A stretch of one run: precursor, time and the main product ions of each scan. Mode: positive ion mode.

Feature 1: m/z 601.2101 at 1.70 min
125.0559=15
185.0418=196
186.0451=15
287.1102=1000
288.1129=125
289.1248=199
290.1276=17
337.0892=52

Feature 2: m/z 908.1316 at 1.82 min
125.0576=13
185.0417=104
211.0963=11
287.1101=1000
288.1161=140
289.1098=17
383.0625=18
644.0112=12

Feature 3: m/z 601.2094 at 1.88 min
185.0461=202
287.1102=1000
288.1104=150
289.1154=51

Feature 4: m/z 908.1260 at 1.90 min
185.0423=122
287.1110=1000
288.1136=207
289.1168=33
337.0932=26
644.0052=39

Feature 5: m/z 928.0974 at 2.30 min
185.0423=226
307.0794=1000
307.1379=30
308.0843=168
309.0800=48
419.1487=36
622.0159=31

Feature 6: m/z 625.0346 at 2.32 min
331.9529=13
393.9710=24
413.9773=18
415.9731=19
455.9885=23
475.9933=27
477.9892=47
540.0063=120
541.0083=15
558.0171=37
622.0287=1000
623.0316=185

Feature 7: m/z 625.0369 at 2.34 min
331.9544=14
393.9709=27
413.9781=17
415.9721=15
455.9888=22
475.9943=27
477.9897=45
540.0060=116
541.0079=16
558.0167=44
622.0287=1000
623.0314=185

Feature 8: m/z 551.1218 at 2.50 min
135.0437=69
163.0378=1000
164.0425=82
249.0291=62
273.0304=72
323.1380=42
333.0320=51
341.0618=43
377.0824=211
379.0887=61
393.0515=72
399.0674=61
405.0714=56
411.0605=162
429.0691=94
430.0702=66
447.0819=81

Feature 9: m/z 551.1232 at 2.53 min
117.0324=79
145.0293=40
163.0388=1000
164.0430=87
185.0133=34
195.0957=36
231.0183=44
237.0066=54
255.0223=38
267.1216=58
273.0295=39
293.1762=34
305.0415=38
365.1154=34
377.0842=182
378.0845=45
393.0505=61
409.0185=39
411.0646=85
412.0700=58
429.0750=181
493.9955=42

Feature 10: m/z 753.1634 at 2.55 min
129.0531=29
163.0389=83
219.0256=28
377.0840=141
378.0862=25
399.0652=1000
400.0690=165
401.0706=74
622.0346=49

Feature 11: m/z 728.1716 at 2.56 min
163.0389=335
164.0414=33
185.0223=17
215.0516=25
331.0751=14
355.1017=50
356.1064=17
359.0760=23
374.0770=16
377.0853=1000
378.0883=108

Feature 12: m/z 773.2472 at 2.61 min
157.0840=25
163.0414=40
317.0811=132
399.0695=76
400.0681=18
405.0807=16
419.1528=1000
420.1568=199
421.1559=28
463.1615=16

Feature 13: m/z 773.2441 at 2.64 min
163.0396=17
317.0853=170
399.0622=34
419.1531=1000
420.1568=197
421.1613=52
435.1099=15
622.0340=15

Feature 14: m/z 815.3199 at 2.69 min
163.0317=12
317.0837=164
318.0873=24
319.0872=11
399.0636=14
419.1524=1000
420.1552=191
421.1558=36
422.1656=13
433.0112=12
463.1577=86
464.1589=13
465.1566=13

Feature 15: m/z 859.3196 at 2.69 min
170.9951=30
317.0845=83
319.0924=31
419.1524=1000
420.1525=216
421.1596=38
463.1616=166
464.1612=40
477.8863=33

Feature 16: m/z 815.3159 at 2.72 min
163.0393=16
197.0777=12
317.0850=122
318.0837=14
419.1522=1000
420.1538=221
421.1573=34
463.1558=76
464.1606=35

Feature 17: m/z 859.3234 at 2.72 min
317.0853=174
381.1227=50
419.1525=1000
420.1598=126
463.1618=218
464.1639=75

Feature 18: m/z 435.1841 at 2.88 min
133.0316=37
179.0743=40
181.0495=544
182.0551=37
244.0635=46
251.1247=44
255.0860=160
381.1201=40
433.1342=37
435.1847=1000

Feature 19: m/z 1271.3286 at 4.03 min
163.0748=33
317.0634=89
318.0676=35
331.1018=58
517.0664=23
545.1978=111
546.2095=25
561.1618=59
647.1569=1000
648.1653=300
649.1629=68
649.2460=23
657.0907=24
750.2784=26

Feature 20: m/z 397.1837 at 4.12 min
97.0661=24
121.0683=22
130.0503=16
131.0516=20
169.0535=16
179.0666=19
191.0693=22
209.0852=21
223.0977=21
235.1302=21
237.1116=17
249.1015=34
279.1154=16
295.0974=18
395.2039=28
397.1836=1000

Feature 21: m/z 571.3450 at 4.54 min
104.1063=113
137.0583=48
151.0744=26
161.0602=44
163.0748=21
167.0708=43
179.0703=23
181.0846=24
184.0735=353
202.1059=27
207.0986=28
209.0799=21
237.1111=23
267.1257=21
279.1569=90
295.1143=65
295.1527=54
295.1884=20
297.1238=30
297.1681=1000
298.1706=125
299.1819=25
311.1474=26
323.1396=26
412.2082=25
516.3091=23
534.3204=25
552.3261=62

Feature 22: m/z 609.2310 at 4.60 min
123.0415=21
137.0602=22
159.0407=53
161.0589=21
167.0695=33
181.0479=27
197.0780=25
209.0762=21
234.0895=29
267.1189=25
323.1462=26
359.1484=20
379.1180=34
380.1259=21
381.1263=23
382.1416=48
392.1243=47
394.1390=20
395.1116=31
397.1271=52
398.1311=23
410.1337=153
411.1372=56
412.1491=425
413.1544=129
414.1537=26
607.2153=380
609.2303=1000

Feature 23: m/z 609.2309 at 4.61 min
137.0598=33
159.0415=95
160.0484=28
161.0614=27
167.0697=68
173.0594=24
177.0517=28
197.0766=26
209.0772=20
237.0736=28
253.1112=23
267.1197=26
299.1258=35
309.1269=27
379.1135=21
380.1223=43
381.1387=20
392.1209=23
394.1380=33
397.1275=71
398.1394=23
410.1349=120
411.1403=49
412.1507=480
413.1517=134
414.1598=59
607.2167=255
609.2311=1000

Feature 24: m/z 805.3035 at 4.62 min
137.0586=33
167.0658=58
175.0384=120
181.0576=26
181.0795=32
193.0852=38
209.0775=34
325.1067=33
355.1146=44
359.1567=34
371.1163=24
385.1272=49
385.1773=33
387.1503=56
399.1327=59
400.1484=25
412.1466=59
413.1535=31
415.1323=26
417.1488=24
423.1378=36
425.1559=55
577.2053=31
609.2280=55
613.2279=28
802.2864=26
803.2882=316
805.3055=1000

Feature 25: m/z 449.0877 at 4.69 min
119.0489=39
123.0400=41
139.0056=71
153.0925=38
205.1947=39
251.0952=57
259.0582=44
267.0984=58
297.0392=1000
298.0425=206
327.0444=53
447.2278=54
449.0833=212

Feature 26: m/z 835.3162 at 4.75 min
167.0706=39
175.0338=26
181.0501=16
191.0720=16
193.0846=13
205.0463=260
206.0511=17
233.0799=30
251.0948=17
283.1096=13
397.1283=14
411.1475=16
412.1483=15
415.1372=49
416.1471=17
423.1421=25
425.1570=84
426.1612=29
429.1549=48
430.1681=15
442.1736=16
455.1674=40
599.2147=15
636.2252=17
638.2431=39
639.2491=31
833.2972=273
835.3134=1000

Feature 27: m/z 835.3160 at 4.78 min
137.0587=46
165.0578=27
167.0705=91
181.0523=35
193.0816=30
205.0475=75
206.0527=41
207.0608=34
209.0833=34
351.1247=23
357.1463=24
385.1278=38
412.1416=23
413.1606=26
415.1448=72
416.1605=25
425.1178=28
425.1557=44
429.1544=75
430.1476=28
455.1709=59
489.2366=24
579.1829=27
638.2332=37
639.2437=27
642.2571=23
833.3007=232
835.3136=1000

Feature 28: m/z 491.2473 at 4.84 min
97.0660=111
123.0428=75
137.0599=87
147.1132=44
161.0658=71
165.0498=55
165.0891=46
175.0723=47
191.0662=51
197.0758=50
209.0791=104
235.0949=59
237.1104=65
265.1039=45
267.1206=104
297.0452=43
491.2463=1000

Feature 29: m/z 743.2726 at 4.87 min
137.0609=206
151.0405=174
153.0551=511
163.0380=85
167.0690=134
177.0525=79
187.0772=90
191.0725=226
209.0797=103
215.0670=76
245.0831=82
267.1037=98
295.0962=118
307.0963=75
309.1157=103
310.1185=121
311.1205=83
323.0916=1000
324.0954=264
327.1219=215
337.1039=132
339.1228=232
340.1315=123
355.1171=844
356.1214=222
357.1323=167
358.1428=77
369.1362=75

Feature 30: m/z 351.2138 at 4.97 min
111.0824=80
123.0403=66
179.0789=70
181.0805=124
182.0900=54
233.1205=64
235.1295=73
252.0747=65
293.1385=156
351.2152=1000

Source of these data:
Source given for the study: Homo sapiens
Instrument: maXis
Preparation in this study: Ethanol extraction of food, fecal and plasma samples; C18 reversed-phase UHPLC, positive polarity, Bruker maXis Impact qTOF LC-MS/MS.
Study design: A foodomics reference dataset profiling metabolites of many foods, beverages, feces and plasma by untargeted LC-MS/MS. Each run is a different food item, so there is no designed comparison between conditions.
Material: pear.A
Method: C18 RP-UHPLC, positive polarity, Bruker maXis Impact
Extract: ethanol
Title: CIAO C18-LC-MS/MS Positive Polarity
Keywords: fecal, plasma, food
Repository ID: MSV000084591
